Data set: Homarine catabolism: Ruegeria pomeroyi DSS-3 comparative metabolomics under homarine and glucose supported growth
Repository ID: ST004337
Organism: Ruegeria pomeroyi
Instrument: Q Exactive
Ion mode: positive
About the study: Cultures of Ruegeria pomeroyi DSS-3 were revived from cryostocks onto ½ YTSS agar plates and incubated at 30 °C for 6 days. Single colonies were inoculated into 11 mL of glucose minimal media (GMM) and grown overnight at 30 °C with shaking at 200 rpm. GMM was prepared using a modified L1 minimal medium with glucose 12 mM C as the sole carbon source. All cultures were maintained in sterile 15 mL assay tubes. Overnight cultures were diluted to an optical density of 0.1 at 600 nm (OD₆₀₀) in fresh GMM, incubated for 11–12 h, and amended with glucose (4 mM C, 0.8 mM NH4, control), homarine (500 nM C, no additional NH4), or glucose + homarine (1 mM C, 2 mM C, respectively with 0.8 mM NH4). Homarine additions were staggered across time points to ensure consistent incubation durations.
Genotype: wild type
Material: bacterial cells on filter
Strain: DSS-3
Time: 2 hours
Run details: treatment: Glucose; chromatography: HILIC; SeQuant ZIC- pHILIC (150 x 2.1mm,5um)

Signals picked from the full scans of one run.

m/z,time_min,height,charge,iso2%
117.1025,2.08,3.1e4,-,-
229.1070,2.08,2.5e4,-,-
269.0996,2.08,2.5e4,-,-
197.0969,2.08,2.4e4,-,-
158.0812,2.08,2.3e4,-,-
420.3318,2.08,1.9e4,-,-
148.0611,2.08,1.7e4,-,-
445.1650,2.08,1.7e4,-,-
124.0759,2.10,5.9e4,-,-
136.0216,2.10,3.8e4,-,-
238.1649,2.10,3.3e4,-,-
306.1812,2.10,2.2e4,-,-
89.0603,2.12,1.3e5,-,-
155.1179,2.12,7.9e4,-,-
174.1126,2.12,6.4e4,-,-
493.3274,2.12,2.5e4,-,-
176.1281,2.12,2.0e4,-,-
139.0754,2.12,2.0e4,-,-
436.3426,2.12,2.0e4,-,-
292.1755,2.12,1.8e4,-,-
367.3321,2.12,1.8e4,-,-
610.1838,2.12,1.7e4,-,-
240.1805,2.13,9.4e4,-,-
382.1709,2.13,7.4e4,-,-
209.1223,2.13,6.2e4,-,-
290.1597,2.13,5.6e4,-,-
96.0813,2.13,5.1e4,-,-
335.1336,2.13,2.7e4,-,-
211.1078,2.13,2.3e4,-,-
596.2514,2.13,2.0e4,-,-
213.1474,2.13,1.8e4,-,-
380.3373,2.13,1.8e4,-,-
140.0107,2.13,1.7e4,-,-
246.2064,2.15,1.9e5,1,-
133.0762,2.15,4.2e4,-,-
184.0970,2.15,4.1e4,-,-
398.2021,2.15,2.4e4,-,-
680.4801,2.15,2.3e4,-,-
375.1260,2.15,2.3e4,-,-
400.8875,2.15,2.2e4,-,-
213.0935,2.15,1.9e4,-,-
226.8573,2.15,1.7e4,-,-
300.1652,2.16,1.3e5,-,-
152.1070,2.16,5.1e4,-,-
136.1000,2.16,4.5e4,-,-
181.1273,2.16,3.2e4,-,-
360.2227,2.16,2.3e4,-,-
138.0914,2.18,1.8e5,-,-
267.1074,2.18,1.3e5,-,-
312.1652,2.18,1.3e5,-,-
289.0893,2.18,8.9e4,-,-
283.1388,2.18,6.0e4,-,-
341.0932,2.18,6.0e4,-,-
169.0859,2.18,3.6e4,-,-
277.0950,2.18,3.0e4,-,-
165.1388,2.18,2.7e4,-,-
198.0526,2.19,6.5e4,-,-
229.1547,2.19,4.0e4,-,-
129.1025,2.19,3.5e4,-,-
222.0526,2.19,2.9e4,-,-
213.1173,2.19,2.9e4,-,-
342.2024,2.19,2.8e4,-,-
316.2848,2.19,2.7e4,-,-
859.3571,2.19,1.9e4,-,-
296.0455,2.19,1.7e4,-,-
298.1496,2.21,1.4e5,-,-
181.0261,2.21,1.1e5,-,-
155.1067,2.21,5.9e4,-,-
281.1232,2.21,5.5e4,-,-
316.1969,2.21,5.5e4,-,-
285.2285,2.21,3.6e4,-,-
233.1022,2.21,3.5e4,-,-
245.1391,2.21,2.8e4,-,-
280.1654,2.21,2.4e4,-,-
298.1862,2.21,2.1e4,-,-
187.0966,2.21,2.0e4,-,-
110.0604,2.22,1.8e5,-,-
99.0446,2.22,1.4e5,-,-
286.1496,2.22,1.2e5,-,-
292.1391,2.22,9.9e4,-,-
90.0555,2.22,9.9e4,-,-
342.1761,2.22,9.2e4,-,-
279.1340,2.22,8.3e4,-,-
217.1073,2.22,8.3e4,-,-
890.3441,2.22,7.6e4,1,-
166.0864,2.22,7.6e4,-,-
646.2918,2.22,7.4e4,-,-
213.0733,2.22,6.6e4,-,-
268.1391,2.22,6.4e4,-,-
156.1020,2.22,5.8e4,-,-
229.0707,2.22,5.2e4,-,-
173.0811,2.22,4.4e4,-,-
359.2431,2.22,3.8e4,-,-
251.1127,2.22,3.7e4,-,-
315.1581,2.22,3.3e4,-,-
228.1232,2.22,3.3e4,-,-
150.0550,2.22,3.2e4,-,-
252.1446,2.22,3.2e4,-,-
322.1499,2.22,3.1e4,-,-
203.0917,2.22,3.1e4,-,-
246.1339,2.22,2.8e4,-,-
294.1548,2.22,2.8e4,-,-
144.1020,2.22,2.7e4,-,-
274.1289,2.22,2.6e4,-,-
231.1342,2.22,2.3e4,-,-
447.6609,2.22,2.3e4,-,-
258.2793,2.22,2.2e4,-,-
106.0655,2.22,2.0e4,-,-
126.0665,2.24,1.8e5,-,-
102.0667,2.24,1.5e5,-,-
154.0976,2.24,1.5e5,-,-
264.1080,2.24,1.4e5,-,-
125.0824,2.24,1.4e5,-,-
117.0662,2.24,1.4e5,-,-
445.1834,2.24,1.4e5,2,-
136.0871,2.24,1.3e5,-,-
75.0560,2.24,1.2e5,-,-
138.0551,2.24,1.1e5,-,-
114.0665,2.24,1.1e5,-,-
314.1844,2.24,1.1e5,1,-
89.0715,2.24,1.0e5,-,-
152.0707,2.24,1.0e5,-,-
138.0663,2.24,1.0e5,-,-
85.0767,2.24,1.0e5,-,-
188.1283,2.24,1.0e5,-,-
84.0563,2.24,1.0e5,-,-
127.0868,2.24,1.0e5,-,-
132.1021,2.24,1.0e5,-,-
113.0713,2.24,9.7e4,-,-
450.2490,2.24,9.2e4,-,-
103.0871,2.24,9.0e4,-,-
152.0820,2.24,8.7e4,-,-
145.0973,2.24,8.7e4,-,-
153.0772,2.24,8.1e4,-,-
87.0923,2.24,7.7e4,-,-
250.1288,2.24,7.0e4,-,-
115.0871,2.24,6.7e4,-,-
142.1228,2.24,6.7e4,-,-
204.1234,2.24,6.4e4,-,-
126.1028,2.24,6.1e4,-,-
328.1615,2.24,6.0e4,-,-
186.1125,2.24,6.0e4,-,-
454.1891,2.24,5.9e4,2,-
111.0920,2.24,5.6e4,-,-
195.0882,2.24,5.5e4,-,-
290.1219,2.24,5.3e4,-,-
127.0617,2.24,5.1e4,-,-
111.0669,2.24,4.8e4,-,-
143.0816,2.24,4.6e4,-,-
85.0403,2.24,4.6e4,-,-
130.0612,2.24,4.5e4,-,-
139.0866,2.24,4.4e4,-,-
96.0562,2.24,4.2e4,-,-
192.0959,2.24,4.2e4,-,-
127.0504,2.24,3.9e4,-,-
358.1711,2.24,3.7e4,-,-
124.1123,2.24,3.5e4,-,-
103.0506,2.24,3.4e4,-,-
141.0659,2.24,3.3e4,-,-
206.1391,2.24,3.3e4,-,-
137.0711,2.24,3.3e4,-,-
234.1342,2.24,3.2e4,-,-
94.0456,2.24,3.0e4,-,-
188.0922,2.24,3.0e4,-,-
131.1181,2.24,2.8e4,-,-
696.2281,2.24,2.7e4,-,-
128.0708,2.24,2.7e4,-,-
142.0863,2.24,2.7e4,-,-
105.0689,2.24,2.5e4,-,-
147.0554,2.24,2.5e4,-,-
120.0810,2.24,2.5e4,-,-
141.0911,2.24,2.5e4,-,-
160.0969,2.24,2.3e4,-,-
83.0498,2.24,2.2e4,-,-
114.0553,2.24,2.2e4,-,-
198.1126,2.24,2.1e4,-,-
212.1646,2.24,2.1e4,-,-
233.1126,2.24,1.9e4,-,-
231.1230,2.24,1.8e4,-,-
585.2866,2.26,6.9e4,-,-
164.0669,2.26,5.6e4,-,-
223.1180,2.26,5.0e4,-,-
205.1076,2.26,4.2e4,-,-
318.1535,2.26,4.2e4,-,-
858.3539,2.26,3.9e4,-,-
82.0658,2.26,3.5e4,-,-
580.2176,2.26,2.9e4,-,-
86.0970,2.26,2.5e4,-,-
210.0584,2.26,2.0e4,-,-
84.0814,2.26,1.6e4,-,-
172.0969,2.27,1.2e5,-,-
230.2478,2.27,7.2e4,-,-
624.2067,2.27,2.9e4,-,-
176.1394,2.27,2.4e4,-,-
148.0964,2.27,1.8e4,-,-
158.0813,2.29,3.1e4,-,-
222.1125,2.29,1.9e4,-,-
128.9536,2.30,1.1e5,-,-
191.1107,2.30,5.1e4,-,-
193.0948,2.30,3.7e4,-,-
